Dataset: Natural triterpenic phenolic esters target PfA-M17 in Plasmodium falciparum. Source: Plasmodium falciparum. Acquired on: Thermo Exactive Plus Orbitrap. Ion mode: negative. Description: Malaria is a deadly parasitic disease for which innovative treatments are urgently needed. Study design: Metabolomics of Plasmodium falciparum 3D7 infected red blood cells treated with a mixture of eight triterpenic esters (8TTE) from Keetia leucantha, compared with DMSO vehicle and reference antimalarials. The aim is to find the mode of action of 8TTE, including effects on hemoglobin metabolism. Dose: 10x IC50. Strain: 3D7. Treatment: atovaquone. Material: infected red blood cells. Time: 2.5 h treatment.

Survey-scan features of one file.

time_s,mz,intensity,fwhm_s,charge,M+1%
1141,416.226,9.3e5,5,-,-
1141,348.200,8.9e5,7,-,-
1141,278.152,8.2e5,6,-,-
1141,609.410,7.2e5,6,-,-
1141,555.364,6.4e5,10,-,-
1141,580.468,6.0e5,6,-,-
1141,637.405,5.2e5,4,-,-
1141,594.447,5.0e5,5,-,-
1141,346.240,4.7e5,10,-,-
1141,347.203,4.7e5,6,-,-
1141,367.223,4.7e5,7,-,-
1141,526.457,4.7e5,47,-,-
1142,346.178,1.7e6,4,1,21
1142,373.262,1.4e6,6,1,25
1142,415.280,1.3e6,9,1,26
1142,593.416,9.4e5,6,1,37
1142,459.343,8.4e5,4,-,-
1142,591.400,8.1e5,18,1,33
1142,595.432,7.3e5,10,-,-
1142,623.390,6.4e5,10,-,-
1142,526.421,6.3e5,5,-,-
1142,499.374,6.2e5,8,-,-
1142,543.400,5.9e5,9,-,-
1142,415.229,4.8e5,4,-,-
1142,337.285,4.7e5,9,-,-
1143,935.223,4.1e6,7,1,50
1143,281.223,2.3e6,6,1,17
1143,319.215,1.3e6,5,-,-
1143,611.426,5.2e5,8,-,-
1143,294.170,2.9e6,7,1,16
1143,467.108,2.5e6,8,2,56
1143,381.275,2.0e6,6,1,29
1143,357.275,2.0e6,6,1,22
1143,285.218,1.5e6,27,-,-
1143,529.384,5.6e5,15,-,-
1143,634.442,4.9e5,7,-,-
1144,623.499,7.6e5,4,-,-
1144,555.473,6.9e5,8,-,-
1144,315.180,8.2e5,8,-,-
1144,310.166,6.9e5,6,-,-
